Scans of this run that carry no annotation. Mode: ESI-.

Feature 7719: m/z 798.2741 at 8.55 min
```
96.9688 / 200
168.0289 / 200
179.0580 / 400
221.0666 / 200
263.0625 / 200
323.0168 / 200
323.0976 / 200
341.1051 / 400
342.1076 / 200
383.1123 / 200
384.9903 / 200
413.1371 / 200
425.1268 / 200
485.1533 / 400
503.1567 / 400
606.0649 / 1000
647.2098 / 400
798.2662 / 400
```

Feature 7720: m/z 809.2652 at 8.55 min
```
221.0728 / 667
323.1001 / 333
341.1077 / 1000
467.1437 / 333
485.1471 / 667
486.1659 / 333
596.6923 / 333
606.0753 / 333
606.1099 / 333
647.1990 / 667
737.2377 / 333
738.2109 / 333
798.4766 / 333
809.2650 / 333
```

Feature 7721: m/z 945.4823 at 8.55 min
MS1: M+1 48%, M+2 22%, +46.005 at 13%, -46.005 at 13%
```
606.0580 / 267
945.4868 / 1000
```

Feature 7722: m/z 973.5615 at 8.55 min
```
425.0747 / 201
973.5469 / 1000
```

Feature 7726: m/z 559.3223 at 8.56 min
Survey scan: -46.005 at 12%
```
96.9674 / 77
122.9610 / 77
201.0884 / 77
211.0051 / 77
346.0484 / 77
347.0345 / 77
347.0607 / 154
376.8017 / 77
515.2751 / 77
529.2853 / 154
529.3145 / 308
541.2582 / 77
541.3073 / 154
542.2001 / 77
557.5676 / 77
559.3242 / 1000
```

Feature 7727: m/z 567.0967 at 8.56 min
```
78.9589 / 545
96.9647 / 182
210.9929 / 364
280.9153 / 182
300.8415 / 182
300.8585 / 364
300.8731 / 182
304.0671 / 182
306.0673 / 182
323.0293 / 909
324.0327 / 545
325.0275 / 1000
345.1211 / 182
386.9972 / 364
398.8118 / 182
404.9921 / 182
447.9864 / 182
469.0315 / 182
```

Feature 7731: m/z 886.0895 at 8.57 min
```
96.9674 / 143
154.0593 / 143
194.9510 / 143
318.8733 / 416
336.8855 / 545
336.9009 / 143
483.9191 / 143
483.9376 / 143
486.2091 / 143
501.9376 / 883
519.9425 / 688
666.9871 / 143
684.9902 / 416
702.9611 / 143
703.0059 / 1000
704.0419 / 143
745.1945 / 143
886.0784 / 273
```

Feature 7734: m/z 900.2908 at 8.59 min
```
78.9626 / 292
96.9716 / 1000
122.9828 / 292
168.0452 / 583
179.0542 / 292
179.0654 / 458
263.0715 / 292
280.0328 / 292
323.1050 / 292
341.1024 / 292
467.1344 / 292
485.1500 / 583
486.1563 / 583
778.7469 / 292
778.7862 / 292
780.2966 / 292
828.2497 / 458
828.2780 / 583
```

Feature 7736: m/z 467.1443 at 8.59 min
```
119.0338 / 500
125.0280 / 1000
128.0358 / 500
161.0540 / 500
221.0687 / 1000
272.0884 / 500
304.0673 / 500
```

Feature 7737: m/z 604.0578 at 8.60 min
```
238.8859 / 500
282.0375 / 1000
380.0163 / 1000
384.9821 / 500
402.8037 / 500
402.9842 / 1000
403.0096 / 500
505.9500 / 500
```

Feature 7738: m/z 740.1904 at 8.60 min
```
155.0481 / 1000
179.0561 / 500
401.1247 / 500
433.0759 / 500
433.1139 / 500
435.1047 / 500
435.1399 / 500
436.7887 / 500
539.9353 / 500
543.8769 / 500
611.1398 / 500
706.3034 / 1000
722.1653 / 1000
722.1917 / 500
```

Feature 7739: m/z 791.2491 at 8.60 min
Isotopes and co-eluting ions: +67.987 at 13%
```
125.0217 / 542
161.0433 / 70
179.0637 / 281
221.0645 / 70
242.0782 / 141
263.0762 / 211
306.0478 / 141
323.1002 / 281
341.1026 / 141
351.1038 / 70
383.1096 / 70
467.1074 / 70
467.1286 / 141
485.1534 / 141
608.0417 / 70
628.1313 / 70
647.2062 / 1000
791.2469 / 351
```

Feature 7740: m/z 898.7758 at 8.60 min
```
78.9602 / 158
96.9702 / 1000
125.0248 / 238
179.0637 / 238
263.0762 / 79
280.0424 / 396
323.0850 / 79
341.1078 / 79
467.1286 / 79
485.1657 / 158
519.9619 / 79
647.1956 / 238
647.2098 / 158
703.0173 / 158
727.7267 / 79
747.6978 / 158
756.2016 / 79
827.2841 / 158
```

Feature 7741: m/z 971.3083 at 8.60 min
```
96.9647 / 500
323.0901 / 250
341.0948 / 250
346.0537 / 500
426.0052 / 250
467.1256 / 250
485.1441 / 500
541.3827 / 250
788.1275 / 500
809.2371 / 250
827.2355 / 500
851.2557 / 250
860.2906 / 250
881.7842 / 500
899.2526 / 500
899.2947 / 1000
953.2930 / 500
953.3321 / 250
```

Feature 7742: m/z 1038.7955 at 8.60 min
```
52.9303 / 200
52.9426 / 200
96.9633 / 200
176.9322 / 200
194.9433 / 1000
216.9245 / 200
280.0400 / 1000
281.0450 / 200
939.2798 / 200
939.7794 / 200
947.2376 / 400
947.7739 / 200
1038.8041 / 400
```

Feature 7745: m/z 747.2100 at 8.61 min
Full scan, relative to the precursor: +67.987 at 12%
```
78.9564 / 656
96.9702 / 1000
380.9509 / 344
442.8000 / 344
485.1472 / 344
486.8075 / 344
563.8864 / 344
565.0447 / 1000
657.9027 / 344
737.2339 / 344
737.2606 / 344
747.2177 / 344
```

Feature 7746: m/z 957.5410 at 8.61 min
```
96.9744 / 67
216.9245 / 135
318.8583 / 35
389.9440 / 35
907.6827 / 35
908.7880 / 35
927.5472 / 35
957.5494 / 1000
```

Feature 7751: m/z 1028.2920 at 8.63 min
```
96.9702 / 500
176.9303 / 125
179.0505 / 125
194.9491 / 1000
235.9889 / 125
280.0423 / 804
837.2682 / 250
928.7416 / 250
928.7673 / 250
928.8015 / 250
929.2726 / 375
936.6977 / 250
936.7235 / 375
936.7751 / 375
953.2886 / 250
979.2769 / 375
979.8046 / 375
1028.3058 / 625
```

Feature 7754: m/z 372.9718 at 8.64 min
```
67.0173 / 174
78.9577 / 174
111.0103 / 1000
154.9956 / 174
198.9561 / 347
```

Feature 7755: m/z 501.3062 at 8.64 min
```
96.9605 / 333
111.0058 / 667
256.1282 / 1000
318.8533 / 333
318.8683 / 333
```

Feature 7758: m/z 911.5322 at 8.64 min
```
728.9401 / 91
911.5220 / 1000
```

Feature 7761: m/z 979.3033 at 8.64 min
```
78.9564 / 200
96.9675 / 1000
280.0282 / 200
698.0114 / 200
805.9865 / 400
806.0184 / 200
837.2193 / 400
837.7642 / 200
928.6986 / 200
928.7543 / 800
928.7971 / 200
929.2682 / 600
971.2772 / 200
979.2944 / 400
```

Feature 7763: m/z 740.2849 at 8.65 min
```
111.0621 / 19
155.0481 / 103
272.0883 / 19
306.0797 / 19
356.8510 / 19
383.1260 / 19
401.1359 / 30
433.0905 / 38
433.1080 / 30
435.1046 / 19
467.0860 / 49
611.1154 / 30
611.1362 / 30
681.0354 / 19
694.3003 / 19
706.3033 / 260
707.2559 / 19
740.2930 / 1000
```

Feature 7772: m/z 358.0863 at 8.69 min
```
59.0104 / 67
78.9589 / 1000
96.9715 / 867
128.0325 / 133
134.0365 / 133
134.0495 / 133
146.0459 / 133
158.9246 / 133
165.0694 / 133
174.9434 / 133
199.1086 / 133
223.0535 / 133
260.9017 / 133
271.0646 / 200
278.8559 / 133
278.8700 / 200
322.8398 / 200
322.8625 / 133
```

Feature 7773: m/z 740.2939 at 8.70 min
```
78.9626 / 25
96.9660 / 12
111.0531 / 25
155.0462 / 119
251.0599 / 37
251.0665 / 12
401.1412 / 37
433.1018 / 25
435.1102 / 37
467.0917 / 25
611.1393 / 37
706.2878 / 204
706.3401 / 62
707.3039 / 106
722.1835 / 25
723.2601 / 37
723.2828 / 25
740.2848 / 1000
```

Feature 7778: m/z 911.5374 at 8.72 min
```
176.9302 / 17
194.9549 / 17
403.0066 / 10
425.0687 / 10
447.0352 / 10
447.0559 / 10
447.0708 / 10
485.1252 / 10
526.9249 / 10
545.9233 / 10
565.0244 / 10
631.0645 / 10
637.1113 / 10
639.9092 / 10
748.1201 / 17
851.2102 / 17
851.2307 / 17
911.5344 / 1000
```

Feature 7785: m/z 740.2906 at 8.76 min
```
111.0562 / 10
143.0458 / 16
155.0429 / 134
238.8881 / 10
239.0684 / 10
261.1290 / 10
285.0543 / 10
433.1110 / 16
435.1077 / 20
611.1364 / 20
694.3005 / 16
698.2603 / 16
706.2922 / 267
707.2859 / 20
707.3196 / 16
723.2382 / 16
737.9781 / 20
740.2817 / 1000
```

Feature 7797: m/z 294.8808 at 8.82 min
```
42.9991 / 38
67.0173 / 78
78.9590 / 15
83.0127 / 17
85.0296 / 27
111.0074 / 1000
112.0119 / 15
120.9779 / 17
129.0187 / 44
136.9907 / 30
137.0039 / 25
138.9863 / 26
144.9969 / 15
155.0044 / 127
155.0149 / 55
199.0018 / 56
276.8654 / 12
```

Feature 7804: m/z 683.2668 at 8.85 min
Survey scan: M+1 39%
```
114.0571 / 71
119.0308 / 26
150.0587 / 50
174.0730 / 16
219.1093 / 21
243.1157 / 16
244.1180 / 16
261.1291 / 1000
262.1360 / 21
301.1343 / 16
343.1430 / 76
370.1708 / 21
412.1954 / 110
490.1773 / 38
603.3735 / 21
605.2838 / 798
606.2902 / 38
639.2773 / 88
```

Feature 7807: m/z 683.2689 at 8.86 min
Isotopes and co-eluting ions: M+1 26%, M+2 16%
```
114.0586 / 32
119.0338 / 98
150.0570 / 48
174.0749 / 33
219.1114 / 30
243.1244 / 22
261.1313 / 1000
262.1314 / 22
343.1481 / 77
369.1577 / 22
412.1897 / 77
430.2094 / 26
490.1742 / 38
605.2872 / 789
606.2901 / 73
639.2560 / 47
639.2773 / 84
683.2745 / 136
```

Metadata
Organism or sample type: Homo sapiens
Instrument: ABI Sciex 6600 TripleTOF
This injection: genotype: circLARP2 knockout; material: Cultured cells; strain: PLC/PRF/5 (PLC) hepatocellular carcinoma cell line; chromatography: HILIC; ACQUITY UPLC BEH Amide (100 x 2.1mm,1.7um)
Study: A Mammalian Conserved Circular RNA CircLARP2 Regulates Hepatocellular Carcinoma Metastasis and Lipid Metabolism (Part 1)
